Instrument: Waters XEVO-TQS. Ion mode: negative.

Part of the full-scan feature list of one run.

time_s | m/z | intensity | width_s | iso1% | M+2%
37 | 339.429 | 1.5e7 | 8 | - | -
42 | 268.946 | 1.3e8 | 16 | - | -
42 | 254.670 | 1.3e8 | 11 | - | -
42 | 255.374 | 1.3e8 | 8 | - | -
42 | 255.310 | 1.3e8 | 11 | - | -
42 | 254.862 | 1.3e8 | 11 | - | -
42 | 254.926 | 1.3e8 | 11 | - | -
42 | 254.990 | 1.3e8 | 11 | - | -
42 | 254.734 | 1.3e8 | 11 | - | -
42 | 254.798 | 1.3e8 | 11 | - | -
42 | 269.074 | 1.3e8 | 13 | - | -
42 | 268.818 | 1.3e8 | 18 | - | -
42 | 268.882 | 1.3e8 | 18 | - | -
42 | 255.246 | 1.3e8 | 11 | - | -
42 | 255.118 | 1.3e8 | 11 | - | -
42 | 255.182 | 1.3e8 | 11 | - | -
42 | 255.502 | 1.3e8 | 13 | - | -
42 | 268.690 | 1.3e8 | 18 | - | -
42 | 255.054 | 1.3e8 | 11 | - | -
42 | 255.438 | 1.3e8 | 11 | - | -
42 | 255.566 | 1.3e8 | 17 | - | -
42 | 254.606 | 1.3e8 | 11 | - | -
42 | 255.630 | 9.4e7 | 13 | - | -
42 | 256.334 | 9.0e7 | 17 | - | -
42 | 256.270 | 8.4e7 | 17 | - | -
42 | 256.398 | 7.6e7 | 17 | - | -
42 | 254.542 | 7.0e7 | 11 | - | -
42 | 256.462 | 6.7e7 | 17 | - | -
42 | 165.746 | 6.5e7 | 8 | - | -
42 | 165.874 | 6.5e7 | 8 | - | -
42 | 166.002 | 6.4e7 | 8 | - | -
42 | 256.526 | 5.6e7 | 20 | - | -
42 | 120.930 | 3.3e7 | 8 | - | -
42 | 121.186 | 3.1e7 | 8 | - | -
42 | 297.114 | 2.0e7 | 13 | - | -
42 | 296.858 | 1.8e7 | 27 | - | -
42 | 297.050 | 1.8e7 | 11 | - | -
42 | 282.582 | 1.7e7 | 17 | - | -
42 | 297.242 | 1.7e7 | 25 | - | -
42 | 297.370 | 1.5e7 | 13 | - | -
42 | 223.941 | 1.4e7 | 38 | - | -
42 | 297.306 | 1.4e7 | 11 | - | -
42 | 223.493 | 1.3e7 | 46 | - | -
42 | 221.700 | 1.2e7 | 46 | - | -
45 | 217.155 | 3.7e7 | 22 | - | -
45 | 147.051 | 2.0e7 | 11 | - | -
45 | 146.667 | 1.9e7 | 13 | - | -
45 | 146.731 | 1.9e7 | 11 | - | -
45 | 146.923 | 1.9e7 | 11 | - | -
45 | 146.987 | 1.8e7 | 11 | - | -
45 | 146.795 | 1.8e7 | 14 | - | -
45 | 146.859 | 1.8e7 | 11 | - | -
45 | 146.603 | 1.6e7 | 11 | - | -
45 | 147.115 | 1.6e7 | 11 | - | -
45 | 147.179 | 1.3e7 | 17 | - | -
45 | 146.539 | 1.3e7 | 16 | - | -
45 | 223.685 | 1.3e7 | 43 | - | -
45 | 223.877 | 1.2e7 | 46 | - | -
45 | 223.813 | 1.2e7 | 43 | - | -
47 | 212.801 | 3.4e7 | 54 | - | -
47 | 212.993 | 2.9e7 | 64 | - | -
47 | 223.621 | 1.4e7 | 46 | - | -
47 | 223.557 | 1.3e7 | 41 | - | -
50 | 205.823 | 5.0e7 | 43 | - | -
50 | 214.850 | 3.5e7 | 59 | - | -
50 | 214.594 | 3.3e7 | 59 | - | -
50 | 212.929 | 3.2e7 | 67 | - | -
50 | 212.481 | 2.0e7 | 78 | - | -
50 | 303.836 | 1.9e7 | 20 | - | -
50 | 212.353 | 1.6e7 | 70 | - | -
50 | 303.772 | 1.6e7 | 20 | - | -
50 | 303.579 | 1.4e7 | 20 | - | -
50 | 303.516 | 1.4e7 | 20 | - | -
50 | 303.387 | 1.4e7 | 22 | - | -
50 | 314.398 | 1.4e7 | 27 | - | -
50 | 303.451 | 1.3e7 | 20 | - | -
50 | 207.872 | 1.3e7 | 33 | - | -
50 | 303.900 | 1.3e7 | 27 | - | -
50 | 295.001 | 1.3e7 | 17 | - | -
50 | 303.644 | 1.2e7 | 25 | - | -
50 | 207.680 | 1.2e7 | 30 | - | -
54 | 203.838 | 6.0e7 | 41 | - | -
54 | 203.774 | 5.7e7 | 30 | - | -
54 | 203.902 | 5.5e7 | 33 | - | -
54 | 204.030 | 5.1e7 | 38 | - | -
54 | 203.966 | 5.1e7 | 41 | - | -
54 | 205.887 | 4.8e7 | 41 | - | -
54 | 205.759 | 4.7e7 | 38 | - | -
54 | 203.582 | 4.6e7 | 38 | - | -
54 | 205.695 | 4.5e7 | 43 | - | -
54 | 206.079 | 4.0e7 | 49 | - | -
54 | 204.095 | 3.9e7 | 49 | - | -
54 | 205.567 | 3.9e7 | 38 | - | -
54 | 203.454 | 3.8e7 | 41 | - | -
54 | 205.503 | 3.7e7 | 46 | - | -
54 | 205.439 | 3.5e7 | 38 | - | -
54 | 214.786 | 3.5e7 | 67 | - | -
54 | 204.159 | 3.4e7 | 38 | - | -
54 | 203.390 | 3.4e7 | 43 | - | -
54 | 214.914 | 3.2e7 | 56 | - | -
